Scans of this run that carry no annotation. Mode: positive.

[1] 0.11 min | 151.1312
mass = np.array([91.0507, 93.0617, 105.0333, 111.9708, 115.0580, 117.0669, 118.0618, 119.0173, 120.0819, 122.0983, 123.0723, 132.0140, 132.0803, 133.0909, 134.0960, 135.1040, 136.1071, 139.0631, 146.0373, 146.9865, 151.1308])
I = np.array([29, 44, 25, 31, 29, 31, 59, 43, 193, 31, 31, 35, 36, 37, 314, 1000, 146, 23, 33, 30, 327])

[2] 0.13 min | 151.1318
mass = np.array([95.0808, 104.0517, 106.0679, 110.0097, 120.0796, 122.0609, 128.0179, 134.0967, 135.1043, 136.1070, 137.1111, 138.0893, 151.1299])
I = np.array([20, 26, 51, 22, 84, 20, 20, 314, 1000, 154, 23, 21, 272])

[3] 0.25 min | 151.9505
mass = np.array([91.0511, 92.0489, 94.0821, 98.9442, 102.9733, 105.9658, 106.0686, 107.9598, 109.9585, 110.0126, 117.0326, 119.0743, 120.0782, 121.0832, 126.9394, 128.0157, 129.0220, 130.9734, 132.0026, 132.9487, 134.0977, 134.9525, 135.1030, 136.1060, 137.1169, 150.1268])
I = np.array([56, 47, 36, 40, 53, 29, 54, 70, 25, 36, 39, 48, 85, 54, 36, 41, 39, 39, 28, 47, 200, 26, 658, 276, 52, 1000])

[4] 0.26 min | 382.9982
mass = np.array([121.9577, 151.9842, 153.9583, 154.9476, 156.9868, 162.9138, 180.9463, 182.9570, 203.0518, 203.9618, 204.0603, 205.0547, 218.9341, 220.9176, 221.9287, 222.9248, 228.9717, 230.9817, 245.9091, 262.9052, 268.8958, 278.9500, 279.9661, 280.9431, 284.9362, 298.9518, 306.8418, 312.8532, 314.8734, 321.0161, 332.9198, 336.8568, 338.8174, 339.9503, 340.9659, 343.9707])
I = np.array([88, 94, 83, 81, 87, 155, 93, 93, 1000, 83, 149, 83, 152, 154, 96, 81, 151, 81, 86, 94, 96, 138, 83, 81, 106, 104, 96, 146, 138, 93, 90, 90, 104, 87, 135, 88])

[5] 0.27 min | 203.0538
mass = np.array([94.9469, 108.9444, 108.9589, 110.9749, 117.0240, 118.9166, 118.9436, 120.9532, 121.9560, 124.9539, 126.9372, 127.0448, 130.0912, 130.9552, 133.9695, 140.9715, 143.0276, 144.9787, 147.0299, 152.0431, 156.0669, 156.9547, 157.0181, 157.0730, 160.9274, 160.9647, 160.9806, 161.9389, 162.0326, 172.1231, 174.9914, 178.9680, 180.9731, 196.9181, 200.9714, 203.0519])
I = np.array([46, 69, 51, 47, 49, 76, 45, 57, 100, 46, 64, 72, 67, 50, 46, 59, 62, 55, 61, 77, 50, 50, 49, 46, 57, 53, 46, 48, 57, 52, 50, 70, 47, 50, 50, 1000])

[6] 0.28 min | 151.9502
mass = np.array([93.9277, 102.0553, 103.0561, 107.9640, 108.0806, 110.9896, 111.0357, 111.0986, 117.0584, 120.0618, 120.0828, 120.9969, 121.0892, 121.8500, 122.0885, 123.0922, 127.0381, 128.0202, 128.9881, 131.9980, 134.0593, 134.0952, 135.0317, 135.1037, 136.1082, 137.0245, 139.0264, 140.0009, 140.9596, 143.9907, 148.1082, 150.0546, 150.0753, 150.1273])
I = np.array([25, 41, 25, 21, 22, 22, 27, 21, 22, 25, 46, 36, 27, 25, 32, 31, 31, 26, 26, 23, 21, 157, 26, 405, 158, 28, 31, 29, 22, 20, 29, 22, 22, 1000])

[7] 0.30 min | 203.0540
mass = np.array([101.9499, 103.0217, 110.9748, 112.0740, 112.9374, 113.9634, 122.9415, 124.9583, 134.1030, 136.9620, 142.9227, 145.0217, 147.0299, 148.0136, 152.9465, 153.9532, 154.9723, 156.9606, 156.9806, 160.0046, 160.9840, 161.0081, 163.0271, 163.9380, 165.0202, 170.0380, 170.8915, 171.0255, 175.0202, 179.9036, 186.9761, 187.0660, 188.0226, 196.9738, 201.0381, 203.0518])
I = np.array([96, 86, 140, 77, 89, 103, 84, 75, 77, 92, 74, 75, 99, 97, 95, 103, 80, 84, 74, 78, 78, 100, 97, 93, 86, 105, 92, 93, 108, 78, 103, 84, 87, 109, 84, 1000])

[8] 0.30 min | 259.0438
mass = np.array([109.0274, 127.0410, 127.0829, 131.0098, 136.9294, 140.1385, 145.0529, 146.0229, 146.0661, 147.0371, 148.9594, 154.0249, 163.9966, 164.0425, 170.0320, 170.9627, 175.1546, 182.0293, 191.0529, 193.0358, 193.9937, 194.0215, 197.1302, 199.9738, 200.0441, 209.0004, 216.9375, 219.9407, 219.9908, 222.8545, 227.0662, 230.9785, 242.0326, 242.9841, 257.2498, 259.0406])
I = np.array([110, 135, 155, 112, 159, 114, 204, 112, 131, 131, 116, 136, 125, 136, 254, 123, 129, 120, 129, 108, 129, 161, 118, 110, 151, 118, 131, 129, 133, 120, 123, 123, 116, 110, 166, 1000])

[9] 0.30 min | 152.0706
mass = np.array([92.0011, 92.0527, 94.0647, 98.9758, 99.9782, 101.0176, 102.0554, 102.1248, 103.0601, 104.9884, 106.0626, 107.0725, 108.0792, 110.0104, 110.0341, 110.9853, 119.0162, 120.0809, 121.0866, 122.0631, 123.9592, 126.9685, 128.0233, 128.9767, 130.0185, 131.0143, 134.0967, 135.0275, 135.1031, 136.0489, 136.1083, 137.9537, 146.9985, 148.1153, 149.0444, 150.1270])
I = np.array([34, 30, 26, 26, 28, 32, 42, 32, 34, 28, 30, 31, 23, 23, 23, 35, 32, 87, 28, 23, 27, 31, 63, 30, 32, 35, 171, 39, 757, 23, 265, 27, 27, 27, 24, 1000])

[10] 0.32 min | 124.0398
mass = np.array([108.0496, 124.0380])
I = np.array([114, 1000])

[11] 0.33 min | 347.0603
mass = np.array([110.9760, 118.9434, 127.9773, 136.9320, 142.9988, 147.0298, 154.9400, 170.0327, 175.0386, 178.9678, 179.0210, 185.0444, 186.9978, 189.9870, 192.9528, 193.0357, 201.0361, 214.9984, 217.0045, 228.9865, 240.9222, 242.0356, 242.9839, 243.9715, 251.0126, 255.0552, 278.9311, 288.9645, 293.0350, 300.0777, 302.9356, 308.8702, 313.1133, 316.9813, 321.0166, 347.0561])
I = np.array([142, 130, 137, 139, 147, 159, 144, 144, 132, 168, 147, 166, 154, 149, 147, 130, 151, 166, 130, 127, 142, 127, 139, 159, 159, 142, 127, 142, 132, 125, 137, 135, 151, 144, 147, 1000])

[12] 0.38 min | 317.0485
mass = np.array([98.9738, 103.0378, 113.0347, 125.0183, 131.0006, 138.9673, 154.0248, 155.0317, 156.9789, 168.0104, 173.0485, 174.9903, 182.0185, 183.0025, 187.0372, 188.0128, 192.0278, 192.9980, 197.0213, 200.9656, 206.0237, 208.0117, 219.0825, 231.0141, 233.0580, 247.0285, 249.0310, 256.0316, 257.0342, 265.0486, 266.0475, 275.0086, 276.0138, 295.0348, 300.9886, 317.0461])
I = np.array([175, 154, 172, 177, 185, 261, 200, 165, 562, 167, 157, 625, 185, 177, 223, 342, 162, 256, 314, 203, 1000, 167, 195, 162, 154, 314, 306, 420, 165, 187, 190, 296, 203, 185, 165, 271])

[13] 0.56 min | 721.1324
mass = np.array([100.1121, 101.1159, 203.0956, 212.9112, 233.0063, 288.1093, 289.9295, 334.9306, 408.8809, 413.9771, 424.9639, 457.9883, 467.0963, 504.9664, 506.5284, 520.0093, 525.3965, 526.3047, 538.0069, 539.9907, 540.8912, 540.9838, 541.8544, 566.1596, 582.9412, 599.9435, 619.7639, 622.0258, 623.0325, 624.0441, 631.9568, 643.7786, 644.0035, 645.0154, 678.3660, 703.3215])
I = np.array([187, 47, 61, 33, 32, 35, 50, 33, 36, 42, 35, 34, 43, 46, 43, 43, 40, 35, 37, 41, 40, 43, 49, 39, 42, 46, 38, 1000, 148, 43, 39, 35, 181, 55, 43, 61])

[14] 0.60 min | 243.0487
mass = np.array([97.0802, 98.0612, 110.9758, 113.9867, 115.9542, 116.9614, 125.0712, 130.0389, 130.9938, 136.9294, 141.9608, 152.9646, 153.1049, 154.0693, 156.9823, 157.0155, 158.0170, 163.0372, 163.9762, 165.0074, 171.1192, 172.9543, 174.9892, 175.0992, 176.0169, 180.1279, 181.0957, 182.0977, 192.9943, 196.9710, 197.0157, 198.0130, 212.9345, 219.1945, 227.0812, 243.0455])
I = np.array([92, 107, 280, 96, 92, 120, 109, 126, 132, 111, 126, 103, 141, 88, 338, 98, 90, 98, 88, 92, 128, 105, 289, 88, 109, 128, 1000, 96, 105, 90, 156, 130, 85, 90, 94, 103])

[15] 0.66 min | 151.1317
mass = np.array([106.0665, 107.0684, 110.0042, 120.0810, 121.0826, 132.0016, 134.0964, 134.1177, 135.1033, 136.0389, 136.1072, 136.9294, 136.9783, 137.0026, 137.1128, 137.1321, 138.0916, 142.0248, 148.1129, 151.1288])
I = np.array([43, 38, 27, 72, 30, 109, 271, 52, 1000, 48, 100, 34, 22, 21, 47, 25, 31, 52, 30, 214])

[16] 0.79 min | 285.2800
mass = np.array([105.0678, 111.0838, 123.1162, 131.0802, 135.0822, 142.9868, 143.0868, 143.9929, 155.0319, 156.9829, 161.9108, 165.1633, 174.9937, 184.1187, 189.0116, 190.0143, 203.1834, 205.0173, 209.9594, 210.9728, 213.1260, 219.1767, 223.1069, 225.8860, 228.2341, 239.0046, 245.9836, 248.9515, 249.1807, 263.0919, 264.0256, 267.2433, 268.9997, 269.2296, 273.0313, 285.2767])
I = np.array([107, 126, 124, 126, 138, 138, 119, 145, 1000, 136, 117, 121, 181, 174, 152, 129, 164, 167, 109, 141, 114, 131, 129, 138, 107, 186, 179, 121, 126, 109, 121, 133, 119, 133, 114, 283])

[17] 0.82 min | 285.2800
mass = np.array([91.0529, 115.0365, 117.0152, 120.0398, 121.1018, 135.0818, 135.1119, 145.0623, 154.0766, 155.0302, 156.0343, 158.9489, 161.0282, 167.1385, 168.1022, 170.9968, 179.9809, 182.0211, 183.9783, 187.1066, 198.0168, 199.0993, 201.1912, 203.9217, 213.1638, 223.9758, 225.0463, 226.9940, 227.9636, 242.0200, 244.1299, 249.8881, 255.0329, 269.2183, 283.1514, 285.2781])
I = np.array([111, 85, 68, 71, 72, 81, 78, 82, 82, 1000, 72, 88, 66, 68, 66, 142, 77, 78, 92, 84, 156, 90, 66, 65, 71, 66, 82, 66, 87, 79, 81, 66, 72, 77, 79, 348])

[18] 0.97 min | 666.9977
mass = np.array([151.1143, 246.8992, 250.1243, 255.0203, 338.9783, 368.3939, 369.8813, 372.9689, 387.2195, 402.9587, 415.9780, 428.6561, 456.4181, 461.4874, 470.9712, 477.9852, 482.4379, 502.6570, 517.8333, 518.8346, 523.2365, 523.8057, 524.4755, 540.0307, 549.2686, 570.4343, 578.1174, 578.9982, 602.0366, 612.4185, 620.4379, 622.0284, 623.0134, 624.0385, 625.0318, 648.7924])
I = np.array([184, 99, 97, 140, 110, 89, 176, 79, 97, 173, 143, 97, 138, 148, 102, 161, 71, 130, 130, 117, 77, 105, 133, 112, 110, 69, 125, 128, 87, 87, 87, 1000, 370, 54, 71, 102])

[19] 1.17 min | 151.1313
mass = np.array([91.0529, 93.0694, 106.0658, 108.0818, 108.9941, 118.0076, 118.0660, 120.0827, 122.0940, 123.0899, 132.0035, 134.0955, 134.9409, 135.1037, 136.1110, 149.1173, 151.1311])
I = np.array([53, 72, 47, 59, 39, 98, 76, 164, 60, 64, 222, 376, 45, 1000, 78, 58, 310])

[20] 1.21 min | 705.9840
mass = np.array([156.9756, 261.8830, 266.0021, 308.0035, 324.8819, 325.2515, 340.8349, 414.2669, 419.0564, 455.9888, 458.4101, 499.9746, 516.0008, 537.9100, 537.9885, 539.8180, 540.0018, 564.9150, 567.6049, 585.0286, 602.0298, 603.0237, 604.0208, 619.9820, 622.0220, 629.8474, 637.9496, 637.9948, 639.9467, 644.0051, 644.2382, 645.0061, 645.2388, 657.9797, 658.9756, 700.1216])
I = np.array([98, 59, 116, 81, 48, 105, 60, 57, 76, 79, 89, 54, 73, 54, 51, 75, 75, 71, 98, 59, 92, 97, 84, 97, 141, 70, 68, 68, 71, 1000, 57, 83, 54, 59, 84, 63])

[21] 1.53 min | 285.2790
mass = np.array([114.0228, 117.0173, 126.0216, 127.0065, 135.0356, 135.0806, 148.9933, 153.0197, 154.0247, 159.0519, 160.0533, 167.1386, 173.0432, 174.0533, 180.1438, 182.0486, 183.0580, 184.0620, 187.1665, 189.1649, 191.0213, 191.0527, 196.0168, 196.0494, 196.1283, 197.0128, 197.0492, 198.9141, 202.9679, 205.0544, 221.0428, 222.9316, 233.0397, 255.0456, 263.0565, 285.2762])
I = np.array([192, 118, 136, 141, 143, 132, 136, 157, 118, 178, 284, 176, 143, 254, 127, 342, 333, 139, 240, 118, 134, 143, 152, 1000, 120, 136, 155, 118, 118, 159, 122, 120, 166, 134, 136, 570])

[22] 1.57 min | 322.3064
mass = np.array([130.0389, 130.1593, 131.0872, 131.1670, 131.9591, 143.0322, 167.0204, 167.0667, 168.9549, 173.0198, 173.0407, 184.0136, 184.9516, 196.0420, 201.9967, 205.0004, 205.0317, 215.0802, 233.9765, 234.1501, 257.2212, 259.2296, 264.2394, 269.2188, 275.2474, 277.1293, 278.9445, 279.1207, 280.9991, 286.0087, 289.1034, 299.0996, 303.2268])
I = np.array([127, 1000, 62, 130, 81, 99, 163, 154, 116, 83, 116, 116, 105, 66, 165, 132, 108, 121, 152, 110, 141, 77, 79, 81, 136, 101, 64, 143, 68, 167, 86, 171, 79])

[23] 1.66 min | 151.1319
mass = np.array([94.0627, 97.9922, 102.9571, 106.0638, 107.0766, 108.0798, 110.0126, 110.9749, 120.0811, 121.0845, 128.0224, 130.0185, 134.0616, 134.0959, 134.1192, 134.9964, 135.1039, 135.8301, 136.1093, 136.9341, 139.0193, 144.9810, 149.1174, 151.1305])
I = np.array([114, 86, 109, 99, 118, 111, 82, 97, 238, 84, 118, 107, 93, 671, 88, 65, 1000, 78, 187, 122, 92, 69, 84, 279])

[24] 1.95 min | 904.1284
mass = np.array([71.0459, 123.0788, 129.0558, 281.1159, 283.1017, 284.1085, 382.8731, 384.0539, 417.9856, 423.5089, 425.0338, 498.0052, 511.7826, 524.8174, 529.2904, 546.2272, 547.1439, 554.0459, 555.1332, 558.9943, 566.0982, 566.5150, 602.0220, 603.0137, 608.5586, 622.0204, 629.8874, 630.0173, 644.0072, 645.0082, 646.0158, 659.0319, 694.9654, 707.1799, 722.5361, 743.0073])
I = np.array([81, 98, 84, 93, 533, 72, 100, 70, 70, 95, 68, 96, 79, 84, 92, 72, 81, 90, 72, 95, 76, 84, 72, 79, 93, 73, 75, 87, 1000, 212, 73, 70, 106, 109, 86, 76])

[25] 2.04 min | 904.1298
mass = np.array([229.9753, 281.1057, 282.0374, 283.1011, 284.0918, 285.1094, 321.2154, 373.8764, 378.9421, 422.0396, 435.1992, 443.9615, 458.9256, 507.3483, 541.5068, 555.1985, 603.9814, 622.0260, 639.3475, 640.9235, 644.0071, 645.0015, 645.2891, 646.0541, 648.5338, 652.8641, 662.5717, 677.9461, 742.1826, 749.3239, 789.9559, 794.5942, 823.4681, 839.9170, 855.9171, 862.9241])
I = np.array([97, 63, 85, 375, 198, 113, 91, 77, 109, 79, 81, 136, 85, 99, 85, 109, 130, 113, 83, 119, 1000, 233, 73, 105, 79, 77, 79, 89, 79, 93, 83, 67, 121, 65, 83, 93])

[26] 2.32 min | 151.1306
mass = np.array([103.0560, 108.0819, 108.8965, 111.9919, 113.9633, 120.0778, 132.0016, 134.0959, 134.9432, 135.1030, 136.1081, 151.1306])
I = np.array([88, 105, 47, 55, 63, 104, 250, 343, 76, 1000, 86, 220])

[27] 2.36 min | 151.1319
mass = np.array([102.9955, 105.0557, 110.9791, 112.0087, 116.9378, 119.0703, 120.0816, 128.0224, 128.9812, 131.0007, 132.0003, 134.0969, 135.1031, 136.1043, 146.9937, 148.1251, 151.1308])
I = np.array([73, 73, 43, 79, 112, 81, 167, 86, 83, 77, 75, 178, 1000, 108, 70, 124, 75])

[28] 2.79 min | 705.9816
mass = np.array([295.9758, 360.8055, 361.0853, 396.4893, 415.4305, 442.0853, 443.3289, 455.9975, 467.3548, 512.9315, 519.8327, 520.0097, 523.0912, 540.0118, 543.4634, 582.0169, 583.0185, 604.0159, 617.2994, 622.0405, 630.4972, 634.3559, 639.9773, 642.9663, 643.6730, 643.9457, 644.0114, 644.0762, 644.2639, 645.0298, 645.9977, 666.8464, 676.8331, 685.9346, 686.9774, 705.9711])
I = np.array([103, 93, 77, 105, 124, 91, 68, 147, 86, 72, 131, 89, 140, 82, 103, 126, 75, 96, 140, 147, 70, 143, 75, 131, 145, 126, 1000, 173, 124, 143, 110, 77, 100, 93, 68, 187])

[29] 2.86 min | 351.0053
mass = np.array([118.9805, 125.9861, 143.0085, 144.9620, 149.1588, 158.9919, 189.0475, 191.9509, 205.1089, 219.0092, 224.9153, 230.9439, 232.9246, 239.0789, 242.1629, 246.9182, 248.9959, 254.9221, 256.9023, 257.0778, 270.9459, 275.0265, 288.9277, 290.9745, 293.1001, 303.0573, 309.9559, 310.2643, 317.0739, 327.2433, 328.2268, 331.0561, 336.2800, 340.8353, 349.0965, 349.1810])
I = np.array([57, 52, 45, 43, 46, 59, 80, 70, 66, 69, 46, 41, 44, 80, 39, 35, 49, 42, 34, 41, 48, 46, 35, 48, 41, 31, 55, 39, 52, 42, 41, 51, 60, 50, 41, 1000])

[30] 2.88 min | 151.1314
mass = np.array([107.0726, 107.0870, 110.0064, 110.0669, 110.9749, 110.9917, 120.0790, 120.9619, 128.0191, 132.0067, 132.0850, 134.0961, 135.1037, 136.0715, 136.1086, 149.0193, 149.1150, 151.1318])
I = np.array([67, 63, 89, 52, 52, 71, 103, 48, 92, 62, 79, 308, 1000, 36, 128, 83, 43, 210])

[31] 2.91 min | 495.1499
mass = np.array([159.0370, 171.0595, 176.9159, 226.9025, 229.0108, 235.9962, 239.0774, 240.0861, 246.9932, 266.9250, 287.1442, 298.0475, 309.1190, 315.0323, 315.1348, 322.7942, 325.1369, 325.9520, 349.1261, 351.6594, 375.1939, 376.2069, 383.0525, 385.1079, 395.1867, 399.9763, 405.9248, 415.1856, 428.0098, 434.0795, 469.1636, 470.8075, 477.1245, 478.0465, 489.1935, 495.1435])
I = np.array([50, 55, 55, 52, 44, 59, 89, 60, 59, 40, 43, 63, 45, 41, 65, 48, 58, 44, 48, 69, 283, 148, 42, 49, 46, 41, 70, 60, 66, 54, 43, 42, 47, 56, 52, 1000])

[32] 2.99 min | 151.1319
mass = np.array([56.0049, 105.0537, 106.0658, 120.0829, 121.0844, 122.0990, 123.9991, 124.0767, 133.0496, 134.0959, 135.1040, 136.1069, 137.0459, 137.1019, 144.9092, 146.9918, 151.1304])
I = np.array([86, 99, 86, 312, 64, 92, 68, 89, 47, 458, 1000, 179, 63, 71, 77, 48, 304])

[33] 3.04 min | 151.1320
mass = np.array([104.9477, 105.0007, 107.0211, 107.0685, 111.0127, 117.0670, 118.0705, 120.0809, 122.0962, 128.9858, 132.0039, 132.0804, 134.0962, 135.1038, 136.1079, 137.1084, 137.9514, 140.0585, 149.0227, 151.1282])
I = np.array([62, 41, 76, 50, 56, 47, 67, 194, 41, 41, 153, 38, 192, 1000, 158, 57, 47, 67, 52, 172])

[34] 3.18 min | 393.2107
mass = np.array([107.9661, 110.9728, 111.0294, 140.1433, 173.0094, 174.9993, 184.9896, 193.0028, 215.1358, 246.0964, 247.9356, 267.1852, 289.9807, 290.9270, 315.2126, 318.6848, 320.9983, 321.0268, 327.9961, 330.9800, 338.1182, 339.0117, 345.6654, 348.0041, 349.0031, 349.9969, 351.0029, 353.7712, 355.9494, 357.8104, 358.0085, 365.0063, 393.2067])
I = np.array([32, 32, 29, 30, 26, 28, 28, 29, 34, 38, 32, 43, 27, 27, 33, 30, 36, 29, 36, 28, 29, 27, 38, 34, 68, 28, 34, 38, 31, 38, 38, 27, 1000])

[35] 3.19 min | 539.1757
mass = np.array([127.0337, 141.0518, 142.9419, 211.0339, 221.0727, 239.0789, 264.9453, 282.9879, 283.1151, 288.0657, 309.1226, 327.1317, 363.0736, 371.1552, 375.2018, 376.1932, 393.0375, 395.0800, 411.1703, 412.0263, 415.0333, 417.0101, 419.2233, 420.2261, 423.2390, 442.9689, 443.8531, 459.2350, 460.2074, 460.5606, 461.1502, 465.4553, 473.9998, 500.0685, 537.0247, 539.1740])
I = np.array([71, 56, 56, 61, 99, 52, 75, 60, 64, 65, 74, 78, 64, 84, 103, 72, 63, 52, 57, 119, 53, 40, 301, 112, 47, 37, 47, 83, 78, 53, 43, 40, 70, 67, 52, 1000])

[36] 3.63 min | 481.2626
mass = np.array([100.9877, 197.0802, 220.9959, 225.0109, 236.1523, 251.0824, 265.0977, 270.9820, 282.9310, 286.1336, 286.9691, 291.9327, 292.0143, 319.8228, 333.0907, 364.4363, 366.8681, 367.8637, 379.2140, 382.9203, 390.4615, 393.1955, 396.1845, 400.4902, 412.4507, 417.1159, 420.1699, 436.8788, 444.2516, 452.9389, 453.9772, 477.9250, 481.2592])
I = np.array([70, 66, 67, 66, 76, 47, 79, 90, 35, 44, 90, 62, 64, 108, 56, 76, 41, 76, 49, 61, 105, 78, 76, 98, 79, 62, 61, 37, 52, 72, 58, 41, 1000])

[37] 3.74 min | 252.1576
mass = np.array([101.9480, 124.0191, 128.9904, 133.1002, 137.0950, 139.0523, 140.0138, 142.0866, 142.9253, 160.0879, 165.0051, 175.7901, 180.9865, 181.0427, 182.9920, 188.0665, 189.0284, 191.0394, 191.9399, 193.0858, 195.0154, 195.1000, 201.0025, 212.9452, 214.9929, 218.1530, 220.0324, 221.1142, 226.9585, 234.1381, 235.1014, 247.9889, 250.0208, 250.0617])
I = np.array([569, 889, 1000, 722, 889, 875, 680, 694, 444, 750, 417, 625, 625, 861, 805, 472, 1000, 569, 555, 764, 653, 653, 639, 611, 653, 389, 833, 555, 861, 431, 611, 653, 750, 500])

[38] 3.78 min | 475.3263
mass = np.array([132.0781, 159.0747, 196.0366, 233.0735, 233.1069, 247.0903, 267.1105, 269.9346, 271.0835, 280.1693, 283.0850, 284.1910, 299.1756, 301.0926, 302.0949, 304.9866, 311.1554, 312.1532, 319.0900, 327.0705, 341.9716, 344.0430, 371.1805, 376.9309, 396.0379, 404.0506, 406.0292, 415.1671, 428.8668, 433.0436, 448.0222, 452.5505, 453.0535, 457.3289, 473.1164, 475.3227])
I = np.array([61, 63, 71, 69, 66, 68, 82, 82, 82, 59, 96, 68, 53, 84, 59, 85, 53, 74, 59, 100, 85, 64, 79, 56, 104, 66, 79, 71, 58, 87, 51, 256, 114, 77, 61, 1000])

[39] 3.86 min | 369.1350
mass = np.array([229.9218, 235.0891, 246.9995, 247.9293, 256.0036, 288.9197, 318.1590, 318.6705, 319.1717, 319.9885, 320.9982, 329.1505, 332.1904, 339.9957, 341.0153, 347.0876, 349.0035, 351.9543, 353.9603, 367.1158, 367.2149, 369.1343])
I = np.array([95, 90, 112, 94, 101, 95, 128, 95, 108, 114, 115, 100, 111, 108, 142, 128, 225, 98, 95, 211, 100, 1000])

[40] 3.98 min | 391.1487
mass = np.array([135.0011, 149.0242, 220.0826, 237.0553, 245.9341, 250.9184, 264.9874, 266.9738, 274.9737, 280.0461, 288.9886, 289.0122, 297.9789, 311.9492, 336.9614, 339.1143, 340.1744, 340.6757, 343.0028, 349.0033, 350.9970, 355.9453, 360.0198, 369.0249, 371.1650, 371.9899, 379.0068, 389.1397, 391.1454])
I = np.array([77, 122, 73, 99, 79, 75, 75, 89, 88, 84, 87, 87, 80, 84, 95, 89, 163, 103, 87, 138, 116, 73, 79, 93, 76, 80, 95, 136, 1000])

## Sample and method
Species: Actinomyces odontolyticus
MS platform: maXis
Preparation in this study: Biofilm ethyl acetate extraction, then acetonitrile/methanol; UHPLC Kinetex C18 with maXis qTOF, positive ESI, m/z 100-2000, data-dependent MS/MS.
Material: biofilm extract
Project: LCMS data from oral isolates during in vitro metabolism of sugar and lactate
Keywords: oral bacteria
Accession: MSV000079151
